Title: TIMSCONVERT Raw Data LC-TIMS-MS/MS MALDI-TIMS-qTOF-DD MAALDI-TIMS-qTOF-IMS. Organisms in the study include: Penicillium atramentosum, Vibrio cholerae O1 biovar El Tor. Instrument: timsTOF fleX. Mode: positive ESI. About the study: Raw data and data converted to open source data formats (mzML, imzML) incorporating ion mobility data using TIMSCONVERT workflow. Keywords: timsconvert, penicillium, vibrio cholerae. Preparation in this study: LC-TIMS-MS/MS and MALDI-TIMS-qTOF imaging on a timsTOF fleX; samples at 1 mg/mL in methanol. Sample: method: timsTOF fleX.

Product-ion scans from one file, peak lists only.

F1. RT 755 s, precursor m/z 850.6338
199.1354   100.0
850.6237   66.4
109.1028   44.2
189.1703   39.8
99.1214   38.9
199.1309   34.5
453.3616   32.3
199.1398   31.0
99.0805   27.9
636.3881   26.1
848.6338   23.0
643.4877   21.7
850.6283   21.7
850.6329   21.7
783.5051   20.8
732.5425   20.3
848.4773   19.9
649.4342   19.0
566.3797   18.6
848.6522   15.5
814.4947   13.7
423.2499   12.8

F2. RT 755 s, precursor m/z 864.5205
864.5252   100.0
133.0888   97.3
105.0719   95.7
105.0703   66.7
864.5206   52.5
133.0870   50.3
864.5298   31.6
177.1147   26.3
105.0687   20.1
105.0768   20.1
106.0754   18.5
173.1185   17.9
106.0705   16.2
765.5312   15.2
173.1227   13.1
862.5563   13.1
105.0735   13.0
147.0880   12.8
765.5399   12.1
119.0486   11.5
99.1324   11.3
766.5459   11.3

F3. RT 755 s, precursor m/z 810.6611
810.6702   100.0
101.0629   76.8
145.1263   62.6
793.6495   34.0
101.0597   31.8
289.2420   31.2
810.6567   27.8
505.4219   20.4
793.6317   20.4
217.1815   19.0
361.2993   18.3
794.6470   17.7
795.6451   17.7
173.1206   15.7
390.2920   15.5
127.1139   14.5
577.4715   13.3
146.1275   12.5
102.0646   12.3
389.2843   12.1
192.1531   11.6
461.3643   11.5

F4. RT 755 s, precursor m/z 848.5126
105.0703   100.0
105.0719   64.1
848.5233   62.5
848.5141   60.2
848.5187   56.2
133.0888   44.9
133.0870   37.8
106.0770   25.4
848.5049   22.8
813.4848   13.9
133.0851   13.8
147.0804   13.6
131.0837   11.8
161.0664   11.5
456.8643   11.0
149.0976   10.8
848.5003   10.8
221.1421   9.6
225.1314   9.6
149.0996   9.3
161.1165   9.3
177.1126   9.3

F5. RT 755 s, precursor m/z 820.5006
105.0703   100.0
820.5040   84.4
820.4995   82.4
820.5085   66.6
105.0735   56.6
105.0719   48.4
133.0870   43.2
820.4904   43.0
133.0888   40.4
177.1147   26.4
133.0906   25.4
225.1314   25.2
133.0851   23.8
105.0687   20.1
98.9185   17.4
179.1140   17.4
175.1015   13.1
134.0915   12.7
801.4772   12.5
372.1845   12.3
803.4559   12.3
113.0667   11.9

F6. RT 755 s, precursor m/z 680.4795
663.4550   100.0
664.4608   39.0
664.4730   17.6
607.3975   11.7
665.4633   6.5
678.6544   6.4
666.4909   5.3
663.4265   5.2
608.4027   4.8
647.4383   4.6
608.3949   4.4
663.5364   4.1
607.3819   3.7
680.4875   3.5
551.3250   3.2
665.4510   3.0
666.2706   2.6
552.3384   2.5
663.9720   2.4
677.5886   2.4
665.4347   2.1
666.7725   1.9

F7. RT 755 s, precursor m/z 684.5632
684.5665   100.0
684.5623   47.5
117.0928   42.2
684.5582   39.4
684.5706   36.4
109.1028   33.4
385.3687   22.8
667.5357   20.7
177.1126   20.5
117.0911   19.8
667.5275   19.1
606.4476   18.9
136.1323   18.4
682.5544   18.4
229.1468   17.7
123.1192   16.8
668.5446   16.8
109.1012   15.9
411.2455   15.4
669.5460   15.4
97.1022   14.5
682.5338   14.5

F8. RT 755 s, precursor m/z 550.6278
550.6351   100.0
550.6314   64.2
550.6277   21.1
298.3509   0.7

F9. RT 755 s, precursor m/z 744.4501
744.4594   100.0
744.4551   80.0
105.0719   73.8
105.0703   65.6
744.4465   60.4
121.0658   60.0
744.4508   46.2
121.0675   39.6
147.0823   27.3
175.0994   21.4
177.1168   18.8
121.0693   18.3
177.1189   16.8
269.1668   16.8
106.0705   16.5
105.0687   15.4
711.3470   15.1
119.0882   14.0
148.0440   12.8
117.1236   12.5
105.0752   11.9
106.0738   10.6

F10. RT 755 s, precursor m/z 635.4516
635.4516   100.0
633.4375   51.7
635.4476   41.8
577.4145   39.6
361.1732   36.6
269.2575   35.4
547.4359   25.4
106.0754   22.8
635.4595   22.8
633.3779   21.6
635.4556   21.1
624.4808   19.0
457.3474   15.9
484.3724   15.5
485.4337   11.2
577.4221   10.3
632.1972   9.1

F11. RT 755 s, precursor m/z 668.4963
101.0613   100.0
101.0597   85.4
173.1206   56.1
101.0629   49.4
245.1795   48.8
173.1185   32.7
245.1746   19.8
317.2370   17.1
668.5037   15.3
217.1838   14.3
589.4340   14.1
145.1206   11.5
266.1678   11.3
173.0603   11.1
105.0719   11.0
102.0630   10.8
651.4695   10.4
245.1771   10.2
589.4302   10.2
652.4944   9.0
174.1221   8.5
245.1820   8.5

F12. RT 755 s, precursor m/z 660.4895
660.4951   100.0
660.4870   58.3
660.4991   42.5
660.4910   30.4
133.0870   25.6
643.4597   22.2
643.4637   21.3
99.1214   15.5
183.1784   12.3
99.1198   11.4
644.4702   11.4
163.0782   10.7
101.0613   10.5
459.2859   10.5
613.3356   10.3
283.1734   9.6
279.0957   9.4
265.1658   9.1
501.0934   9.1
593.1729   8.7
644.4622   8.0
133.0906   5.5

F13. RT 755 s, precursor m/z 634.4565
632.4197   100.0
634.4481   95.8
634.4561   91.5
632.4158   81.3
634.4521   80.9
634.4601   79.7
632.4237   72.5
617.4361   60.7
147.0804   40.1
634.4641   38.5
135.0797   35.1
254.1481   35.1
133.0888   34.4
130.1590   29.4
145.1035   28.6
632.4277   28.6
181.1267   27.1
618.4496   26.0
632.4078   25.6
121.0658   25.2
133.0870   24.4
619.4285   23.7

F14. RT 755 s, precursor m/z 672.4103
105.0719   100.0
105.0703   83.1
672.4114   54.9
672.4155   53.4
672.4073   48.2
105.0735   39.7
655.3878   37.4
672.4196   32.0
133.0888   31.0
655.3837   29.0
672.4032   22.6
105.0687   21.4
133.0870   20.1
499.2733   19.1
655.4040   18.4
101.0597   16.7
353.2199   15.6
611.3452   15.4
121.1006   14.9
133.0906   14.7
147.0842   14.4
117.0928   14.1

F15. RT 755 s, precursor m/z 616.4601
616.4587   100.0
133.0888   81.3
616.4666   75.0
599.4359   57.0
599.4282   44.7
133.0851   36.6
177.1147   32.0
411.2231   29.6
99.1167   29.2
113.0650   29.2
105.0719   28.5
475.0655   27.8
97.1038   26.1
559.2679   25.0
616.4509   24.7
566.3158   22.9
601.3370   22.2
499.2733   20.4
499.2768   20.4
217.1093   20.1
359.1698   19.7
559.2604   17.6

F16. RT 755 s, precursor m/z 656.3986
656.3996   100.0
121.0658   82.2
656.3955   73.0
105.0735   71.9
656.4036   61.8
656.4077   50.0
105.0719   47.0
105.0703   46.3
518.9546   41.5
105.0687   36.3
133.0997   35.6
131.0873   34.1
131.0892   32.6
319.1962   31.5
270.1659   29.3
121.0640   25.6
541.0618   25.2
638.3509   23.3
640.3808   23.3
639.3734   21.9
639.3774   21.1
105.0752   20.4

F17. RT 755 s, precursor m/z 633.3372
633.3420   100.0
633.3460   42.0
633.3381   29.1
633.3301   21.8
112.0490   18.8
394.0191   17.5
440.8715   17.5
376.2349   15.3
191.1249   14.0
111.0426   13.0
112.0524   11.9
139.0778   11.4
435.2126   10.9
287.1441   10.6
461.1335   9.6
195.1261   9.4
374.1015   9.3
575.1536   9.3
455.2512   9.1
490.2049   9.1
142.0643   8.8
235.1225   8.4

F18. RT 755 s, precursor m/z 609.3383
609.3463   100.0
609.3424   65.2
609.3386   24.6
121.0658   1.2
607.3936   0.8
415.2289   0.8

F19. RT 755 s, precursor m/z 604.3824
604.3907   100.0
177.1294   98.1
263.1650   61.2
263.1701   53.7
121.0658   39.2
475.2343   31.7
163.0782   30.7
531.2993   28.1
207.1077   25.1
207.1032   21.3
476.2338   15.1
178.1319   14.5
475.2411   14.3
587.3564   11.9
219.1398   11.6
264.1632   9.4
476.2510   8.6
208.1119   8.2
171.1178   7.1
179.1330   6.8
133.0888   6.7
164.0827   6.5

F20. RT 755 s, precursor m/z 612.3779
121.0675   100.0
612.3810   78.8
612.3732   74.1
121.0658   66.3
105.0687   61.3
612.3771   56.9
610.3453   55.6
612.3693   55.2
595.3456   44.8
111.0826   37.4
595.3533   36.4
337.2046   34.0
147.0823   33.7
612.3850   33.7
610.3531   32.3
491.2866   29.6
299.0801   29.3
441.2266   29.3
595.3610   28.3
492.2889   24.9
463.2739   24.6
489.2956   24.6

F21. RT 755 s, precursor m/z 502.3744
502.3818   100.0
486.3533   97.3
359.2088   82.3
407.3420   76.1
485.3467   74.3
279.2409   69.9
291.2315   68.1
142.9377   65.5
149.0996   65.5
102.1285   63.7
485.3502   63.7
103.1339   59.3
307.2657   59.3
96.9232   57.5
387.2416   57.5
502.3712   56.6
381.3002   51.3
253.1389   46.9
418.1805   46.9
144.9417   46.0
502.3748   43.3
442.2662   42.5

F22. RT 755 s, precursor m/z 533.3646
533.3665   100.0
533.3629   44.1
533.3592   15.9
533.3702   14.3
255.1669   11.4
389.2375   8.4
459.1776   7.2
121.0293   7.0
323.1809   6.7
472.2522   6.3
379.9960   6.1
414.2119   5.9
498.3310   5.5
515.8166   5.5
475.2308   5.1
475.3238   4.3
230.0591   4.1
531.3867   3.9
500.3049   3.8
367.1955   3.7
412.2107   3.4
367.1924   2.4

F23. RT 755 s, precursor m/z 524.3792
101.0613   100.0
173.1185   74.6
173.1206   59.9
101.0597   59.6
101.0629   48.4
173.1247   18.5
173.1164   17.4
105.0719   16.1
173.1227   15.9
145.1263   10.1
234.1615   8.6
507.3065   8.6
506.4278   8.3
507.3350   8.0
367.1985   7.9
367.1924   7.5
105.0703   7.5
103.0135   7.1
289.2393   6.8
357.2407   6.6
434.3592   6.4
369.1846   6.1

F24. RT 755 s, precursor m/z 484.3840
467.3644   100.0
484.3863   92.0
484.3898   67.9
467.3542   67.1
468.3557   60.7
327.2018   54.4
467.3815   53.2
407.2718   52.3
327.2047   36.3
133.0870   33.3
107.0869   30.4
287.0772   27.4
467.3747   27.4
240.1553   27.0
133.0888   26.2
251.2367   25.3
273.2473   25.3
239.1498   23.6
484.3828   23.6
327.2075   22.8
468.3625   22.8
177.1147   21.5

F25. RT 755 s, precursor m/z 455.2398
455.2444   100.0
455.2411   70.9
455.2377   25.4
391.3229   18.5
418.3421   13.2
438.3534   9.6
354.3048   8.6
136.0235   8.3
415.1033   7.9
297.2628   7.3
439.2704   7.0
437.3482   6.9
142.9377   5.2
414.2698   4.4
339.1545   3.6
437.3878   3.0
177.1126   2.9
408.3121   2.8
107.0624   1.5
438.3468   1.3

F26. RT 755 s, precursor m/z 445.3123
445.3189   100.0
377.2379   7.5
299.1703   6.9
405.0298   4.4
144.9455   2.4

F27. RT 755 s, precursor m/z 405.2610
405.2620   100.0
405.2652   56.8
405.2556   17.1
405.2588   14.5
130.1608   12.9
97.0275   7.6
130.0256   7.1
112.0490   6.9
96.0864   6.6
218.0043   6.4
143.0700   5.3
97.0804   5.0
129.0167   4.9
325.2780   4.9
326.2763   4.6
295.2500   4.2
325.2723   4.2
102.1301   3.4
174.0909   2.9
364.1133   2.4

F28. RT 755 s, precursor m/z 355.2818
355.2870   100.0
355.2841   70.9
355.2811   31.8
227.1370   9.9
293.2197   8.9
137.1335   6.0
292.2734   5.3

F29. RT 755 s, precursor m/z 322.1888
136.0807   100.0
136.0788   81.8
121.0536   73.3
108.0572   69.6
145.0883   59.6
160.1151   51.5
160.1171   50.0
146.1046   40.0
224.1248   39.6
196.1119   38.2
322.1931   37.8
136.0770   37.0
307.1687   32.6
160.1131   31.9
117.0586   30.4
121.0519   29.2
121.0553   29.2
105.0590   28.9
95.0884   28.1
150.1066   28.1
224.1201   28.1
144.0831   27.8

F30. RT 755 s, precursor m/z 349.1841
349.1864   100.0
349.1835   31.1
349.1805   17.2
123.9430   5.2
96.9201   5.1

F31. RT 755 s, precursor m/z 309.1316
309.1327   100.0
309.1355   38.9
186.2259   9.6
117.0723   4.5
265.0655   2.6

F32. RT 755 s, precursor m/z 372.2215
355.1888   100.0
355.2007   67.9
356.1961   59.1
327.2047   54.7
179.0675   52.5
257.0155   45.3
133.0888   43.1
177.1168   41.6
328.2116   39.4
356.2051   38.0
116.0554   36.5
355.2036   36.5
324.1618   33.6
328.2030   32.1

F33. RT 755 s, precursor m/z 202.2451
202.2471   100.0
117.1492   61.5
116.1439   47.4

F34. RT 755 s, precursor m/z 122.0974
122.0973   100.0
122.0956   38.9
122.0991   18.3
122.1008   17.6

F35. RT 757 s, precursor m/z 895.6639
199.1376   100.0
199.1309   62.8
309.2800   53.3
199.1354   50.0
227.1680   48.6
183.1378   47.6
100.1135   45.7
133.0870   41.9
99.0459   41.4
130.1626   40.5
107.9701   40.0
177.1126   38.6
895.6574   38.6
564.3169   36.7
131.0349   36.2
155.1079   34.8
97.1038   33.3
448.2717   32.4
97.1022   31.4
895.6527   31.4
165.1694   27.1
99.1198   26.2

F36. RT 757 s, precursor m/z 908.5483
908.5532   100.0
105.0719   82.8
105.0703   60.8
105.0735   44.4
908.5484   37.1
908.5579   30.1
133.0870   26.8
809.5503   20.8
178.1193   16.0
193.1599   14.7
810.5488   14.7
908.5436   12.5
95.0514   11.8
101.0597   11.8
225.1338   11.8
131.0711   11.4
209.1344   11.4
891.5571   10.8
906.5251   10.8
431.2262   10.4
129.1047   10.2
163.0802   10.0

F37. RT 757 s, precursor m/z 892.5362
892.5482   100.0
105.0719   76.8
133.0888   38.8
133.0870   30.0
892.5388   22.3
115.0430   21.8
114.0654   19.4
134.0915   18.3
133.0851   17.8
148.0844   17.2
105.0735   16.3
311.1615   15.4
723.4437   15.2
101.0597   14.9
485.8481   14.5
892.5435   14.2
131.0711   13.2
115.0769   13.1
576.4504   12.2
106.0738   12.0
131.0873   12.0
353.2199   12.0

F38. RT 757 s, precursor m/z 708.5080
708.5175   100.0
663.4509   70.5
708.5092   59.0
663.4591   30.7
664.4567   21.1
130.1230   16.9
523.3377   11.6
607.3858   11.2
608.4066   11.2
250.1633   10.2
341.2648   10.0
706.6890   10.0
663.4103   9.8
665.4673   9.6
424.3071   8.4
339.2885   6.2
665.4469   5.0

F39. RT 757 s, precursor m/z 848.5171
105.0719   100.0
848.5233   85.8
848.5095   53.5
133.0851   27.7
147.0823   25.1
106.0754   21.5
133.0888   21.5
147.0861   18.6
121.0658   16.8
109.0781   12.8
133.1143   12.4
178.1129   12.0
225.1266   11.9
177.1147   11.1
199.1398   10.1
845.5339   9.4
802.2290   9.2
115.0786   8.9
101.0597   8.5
760.5723   8.5
133.0687   8.2
131.0855   8.1

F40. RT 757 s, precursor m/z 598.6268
598.6314   100.0
598.6237   20.4
598.6275   15.0
506.5665   4.1

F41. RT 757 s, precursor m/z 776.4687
776.4658   100.0
133.0888   54.1
105.0735   52.5
133.0870   37.7
105.0703   34.9
105.0719   32.1
776.4745   30.5
122.0746   27.1
457.3542   20.8
655.3878   19.2
724.5024   18.6
776.4789   18.6
706.1177   17.6
552.3384   17.3
105.0671   15.7
759.4440   15.4
739.4018   15.1
760.7118   15.1
656.4077   13.5
540.2314   11.3
677.4816   4.7

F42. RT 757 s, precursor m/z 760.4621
105.0703   100.0
760.4634   70.0
105.0719   53.5
133.0888   40.4
760.4677   36.4
760.4720   35.1
760.4547   33.1
105.0735   26.6
760.4590   25.4
105.0687   18.2
131.0873   11.9
743.4336   11.6
133.0943   11.6
147.0842   11.4
133.0906   9.7
147.0804   9.5
743.4379   9.3
121.0675   8.1
131.0729   7.9
201.1138   7.6
225.1338   7.6
133.0833   7.4

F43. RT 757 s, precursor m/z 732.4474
105.0719   100.0
732.4484   34.0
732.4570   23.5
133.0870   23.3
175.1015   14.8
730.4910   14.8
659.2935   14.6
664.3508   14.4
716.4391   13.5
177.1231   13.3
121.0658   13.1
716.4221   11.8
611.3647   11.5
507.2959   11.1
633.4574   10.9
563.0638   9.1
101.0629   7.6

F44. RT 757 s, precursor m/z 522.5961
522.5969   100.0
522.6005   49.9
299.3562   9.1

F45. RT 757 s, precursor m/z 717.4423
105.0719   100.0
105.0703   93.3
717.4419   46.1
105.0687   31.7
699.4108   31.7
105.0735   29.3
717.4503   27.4
147.0823   26.1
699.4067   21.8
717.4334   20.4
133.0870   17.8
717.4461   17.5
119.0520   14.7
715.4285   14.2
126.0578   13.7
543.2916   12.3
123.9430   12.1
700.3891   11.0
715.4200   10.4
106.0754   10.0
699.3983   9.9
119.0486   9.6

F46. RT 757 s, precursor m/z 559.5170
559.5183   100.0
95.0884   7.2
481.3999   5.6
100.1151   5.1
101.0724   5.0
377.1919   3.9
255.2351   3.8
97.1022   2.8
463.3793   2.4

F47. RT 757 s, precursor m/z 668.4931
101.0613   100.0
245.1771   27.0
101.0581   25.4
102.0646   24.3
101.0597   18.8
441.2997   16.6
173.1164   16.0
173.1185   15.3
651.4735   14.3
105.0735   12.9
173.1143   11.2
103.0681   11.0
213.1551   11.0
651.4695   10.4
174.1221   10.2
589.4302   10.0
173.1206   9.2
652.4661   9.0
589.4340   8.8
649.5228   8.0
643.3194   7.8
666.4542   5.5

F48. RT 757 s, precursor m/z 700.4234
121.0658   100.0
700.4225   78.8
700.4310   71.3
121.0640   53.0
700.4268   48.2
105.0703   42.1
105.0687   35.5
105.0752   35.5
105.0719   34.4
133.0888   32.6
105.0735   29.7
700.4142   26.8
131.0855   23.7
106.0673   20.6
99.0459   19.0
445.2489   18.3
679.3297   17.5
163.1145   17.1
445.1255   16.7
445.2656   16.7
131.0693   15.9
227.1299   15.9

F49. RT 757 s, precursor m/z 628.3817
105.0703   100.0
105.0719   99.6
628.3846   88.5
105.0735   75.4
611.3608   73.8
628.3885   66.7
106.0738   64.7
628.3807   63.5
611.3647   58.3
149.0957   45.2
105.0671   44.4
157.1001   44.4
507.2816   44.0
133.0888   40.5
134.0879   31.3
611.3530   31.0
121.0658   29.4
626.3383   29.4
109.1028   29.0
117.0911   29.0
133.0851   28.6
626.3502   28.6

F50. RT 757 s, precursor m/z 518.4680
518.4723   100.0
518.4651   55.7
518.4687   41.1
211.1802   7.4
143.0719   6.8
403.2412   6.5
112.0959   6.3
109.1012   6.0
171.1427   5.8
211.1779   5.6
167.0738   4.6
95.0853   4.3
198.1353   4.1
143.1097   3.8
198.1487   3.8
212.1711   3.7
145.1263   3.4
198.1531   3.4
308.2970   3.4
125.1139   3.1
500.4463   3.0
503.4273   2.9

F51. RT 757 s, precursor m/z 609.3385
609.3424   100.0
609.3386   34.5
566.9891   0.6
105.0719   0.5

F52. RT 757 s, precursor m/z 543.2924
543.2990   100.0
543.2953   47.8
142.9415   24.2
415.1645   7.5
142.9434   7.3
525.4003   7.1
526.4078   6.8
146.1218   6.5
415.2740   6.5
130.1608   6.3
413.1995   6.1
327.2018   5.3
526.4041   5.3
357.1601   4.8
541.4625   4.3
243.2385   3.8
525.3931   3.8
444.3857   3.6
541.3743   3.1
481.3791   2.9
371.2309   2.8
525.4039   2.4

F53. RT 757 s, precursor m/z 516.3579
419.3770   100.0
118.1262   23.0
97.0664   13.4
436.4068   12.7
359.2028   12.2
437.4110   11.9
420.3776   11.4
438.4063   11.1
420.3905   10.0
128.9557   9.3
436.3870   8.8
499.3686   8.3
421.3826   7.3
293.2224   6.6
316.1796   6.6
474.2151   6.6
404.3272   6.0
457.3339   5.6
514.4178   5.6

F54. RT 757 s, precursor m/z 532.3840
532.3853   100.0
532.3889   94.3
532.3816   40.7
515.3609   38.4
133.0870   24.6
532.3779   21.8
169.9910   20.9
515.3716   20.9
121.0675   19.8
211.1320   18.9
515.3573   18.9
308.2914   18.1
130.1626   17.8
315.1997   17.2
100.1119   16.9
322.2470   15.8
515.3645   15.5
516.3694   15.0
516.3730   14.7
530.2762   14.1
473.2383   11.9
515.3322   9.6

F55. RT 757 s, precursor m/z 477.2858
397.3322   100.0
398.3313   24.3
477.2896   16.1
477.2793   6.0
399.3444   4.2
343.2030   3.7
193.9822   3.0
475.3755   2.6
399.3065   2.0
462.3220   1.4
397.0456   1.2

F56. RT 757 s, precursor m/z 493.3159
493.3167   100.0
493.3202   46.7
493.3132   29.9
188.0830   6.7
460.2923   5.7
491.3496   5.4
173.1164   5.3
452.1646   4.8
491.3076   4.7
98.0372   4.5
413.1256   4.1
111.0443   3.6
155.0744   3.4
437.2028   2.8
491.3462   2.7
379.1494   2.6
491.3427   2.4
105.0719   2.1
376.2533   1.9

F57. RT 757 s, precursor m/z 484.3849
467.3610   100.0
484.3898   46.5
177.1147   33.0
327.2018   32.0
327.2161   20.7
468.3659   18.1
107.0705   13.5
239.1596   12.6
97.1006   12.4
250.1758   12.3
283.1787   12.3
343.2323   12.3
468.3523   12.3
385.1888   11.9
154.1254   11.7
239.1474   11.1
427.2745   10.4
133.0888   9.2
427.2091   9.2
265.1709   8.3
328.2059   6.4
364.2158   6.4

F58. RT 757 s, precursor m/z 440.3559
423.3344   100.0
283.1734   74.6
284.1821   35.5
131.0711   23.9
177.1147   22.3
424.3364   22.1
107.0934   20.6
283.1894   19.3
440.3541   18.5
424.3267   18.3
133.0870   16.5
165.0963   15.0
274.2513   12.7
96.9232   8.6
315.1548   8.4
357.2049   6.3
290.7570   6.1
221.1421   5.8
380.8776   2.8
423.7507   2.8

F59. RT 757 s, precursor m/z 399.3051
399.3097   100.0
399.3065   51.3
271.1564   31.7
383.2807   30.9
357.1482   19.9
383.2900   17.8
200.0373   15.8
108.0884   15.6
271.1538   15.1
130.1608   13.9
359.1309   13.5
153.1539   13.2
357.1511   13.0
137.0983   11.7
243.0759   11.7
134.1007   11.1
357.1362   10.6
271.1590   10.5
347.2638   10.5
333.2552   9.1
271.1642   8.9
113.1037   8.7

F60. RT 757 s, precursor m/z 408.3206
408.3249   100.0
408.3217   42.1
408.3153   17.9
211.1894   13.2
211.1848   12.2
136.1175   9.1
175.1182   8.5
109.1012   8.0
119.0917   7.2
198.1531   7.0
154.1274   6.8
105.0687   6.4
211.1802   6.0
369.1451   6.0
331.2332   5.7
376.2870   5.5
107.0885   5.2
111.0943   5.2
173.1206   5.1
101.0597   5.0
95.0868   4.7
124.1154   4.6

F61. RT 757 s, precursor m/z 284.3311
284.3340   100.0
284.3393   44.5
284.3367   43.9
284.3313   27.4

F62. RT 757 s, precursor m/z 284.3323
284.3340   100.0
284.3313   30.2
109.1028   15.3
116.1456   13.4
97.1038   12.0
241.2733   11.0
186.2259   10.7
186.2238   9.1

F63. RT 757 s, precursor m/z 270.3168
270.3191   100.0
270.3165   23.0
186.2238   2.2
186.2259   1.0
